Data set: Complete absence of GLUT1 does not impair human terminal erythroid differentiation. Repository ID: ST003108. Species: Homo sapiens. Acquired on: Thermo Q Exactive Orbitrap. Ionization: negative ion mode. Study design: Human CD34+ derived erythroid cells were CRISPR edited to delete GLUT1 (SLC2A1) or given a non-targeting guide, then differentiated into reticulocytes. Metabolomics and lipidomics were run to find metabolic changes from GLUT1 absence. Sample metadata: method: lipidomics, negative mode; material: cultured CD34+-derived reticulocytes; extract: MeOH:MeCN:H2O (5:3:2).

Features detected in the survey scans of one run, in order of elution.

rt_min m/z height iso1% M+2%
2.05 216.8534 1.1e4 - -
2.06 407.2653 9.1e4 - -
2.06 457.1907 8.4e4 35 -
2.06 299.2228 4.6e4 - -
2.06 466.1935 3.8e4 - -
2.06 547.2525 2.7e4 - -
2.06 177.1024 1.4e4 - -
2.06 152.0819 1.0e4 - -
2.07 369.3122 6.9e4 - -
2.07 319.2280 6.2e4 - -
2.07 547.3067 3.1e4 - -
2.07 619.2893 2.9e4 - -
2.07 459.3267 2.1e4 - -
2.07 445.3169 1.5e4 - -
2.07 361.2386 1.1e5 - -
2.07 306.0766 6.6e4 - -
2.07 321.2436 4.1e4 - -
2.07 513.2859 2.8e4 - -
2.07 277.1448 1.4e4 - -
2.08 421.2267 1.2e5 25 -
2.08 929.5792 3.3e4 - -
2.08 161.0711 1.3e4 - -
2.09 235.1700 1.0e5 - -
2.09 540.3413 1.0e5 23 -
2.09 611.0370 6.4e4 - -
2.09 323.1898 5.5e4 - -
2.09 376.1297 4.9e4 - -
2.09 375.1323 4.1e4 - -
2.09 441.1954 3.7e4 - -
2.09 341.1819 3.3e4 - -
2.09 601.3389 3.1e4 - -
2.09 243.1239 1.4e4 - -
2.09 151.0389 1.1e4 - -
2.10 365.1376 1.5e5 - -
2.10 375.1664 1.2e5 - -
2.10 529.3384 1.1e5 - -
2.10 761.3911 8.5e4 43 -
2.10 220.1464 8.5e4 - -
2.10 674.1839 7.1e4 34 -
2.10 548.2632 5.4e4 - -
2.10 602.3341 3.8e4 - -
2.10 264.1684 3.7e4 - -
2.10 219.1385 2.9e4 - -
2.10 219.9771 2.4e4 - -
2.10 206.0940 2.3e4 - -
2.10 319.1400 2.2e4 - -
2.10 419.1924 2.1e4 - -
2.10 257.1031 2.1e4 - -
2.10 140.0818 1.4e4 - -
2.10 1176.1802 1.3e4 - -
2.10 271.1189 1.2e4 - -
2.10 157.0497 1.2e4 - -
2.11 567.2967 1.2e5 36 -
2.11 283.2280 9.4e4 25 -
2.11 690.2148 6.0e4 46 -
2.11 368.1114 4.9e4 - -
2.11 555.3327 3.3e4 - -
2.11 655.3853 2.3e4 - -
2.11 403.2854 2.0e4 - -
2.11 185.0924 1.4e4 - -
2.11 969.1912 1.1e4 - -
2.11 352.1162 8.4e4 - -
2.11 378.1568 8.2e4 - -
2.11 549.3224 7.1e4 38 -
2.11 373.1610 3.9e4 - -
2.11 589.3387 3.5e4 - -
2.11 337.1845 3.4e4 - -
2.11 328.0803 3.3e4 - -
2.11 570.2840 1.9e4 - -
2.11 367.2854 1.7e4 - -
2.11 205.0863 1.5e4 - -
2.11 166.0975 1.5e4 - -
2.11 208.1087 1.4e4 - -
2.11 239.1399 1.4e4 - -
2.11 893.1556 1.3e4 - -
2.12 300.2626 9.1e4 - -
2.12 375.1817 5.3e4 - -
2.12 341.2698 3.8e4 - -
2.12 185.5488 2.6e4 - -
2.12 632.1728 2.4e4 - -
2.12 537.3228 1.8e4 - -
2.12 242.0054 1.7e4 - -
2.12 457.2356 1.6e4 - -
2.12 211.0972 1.5e4 - -
2.12 177.0912 1.3e4 - -
2.12 255.1602 1.1e4 - -
2.13 367.2158 4.1e4 - -
2.13 343.1698 3.1e4 - -
2.13 357.1920 1.7e4 - -
2.13 283.1916 1.4e4 - -
2.13 393.9629 1.4e4 - -
2.13 220.8725 1.3e4 - -
2.13 192.9808 1.2e4 - -
2.13 1158.1675 1.1e4 - -
2.13 141.0546 1.0e4 - -
2.14 498.2629 1.2e5 28 -
2.14 407.1874 8.1e4 26 -
2.14 410.1619 7.3e4 22 -
2.14 485.2544 5.7e4 - -
2.14 147.7889 5.5e4 - -
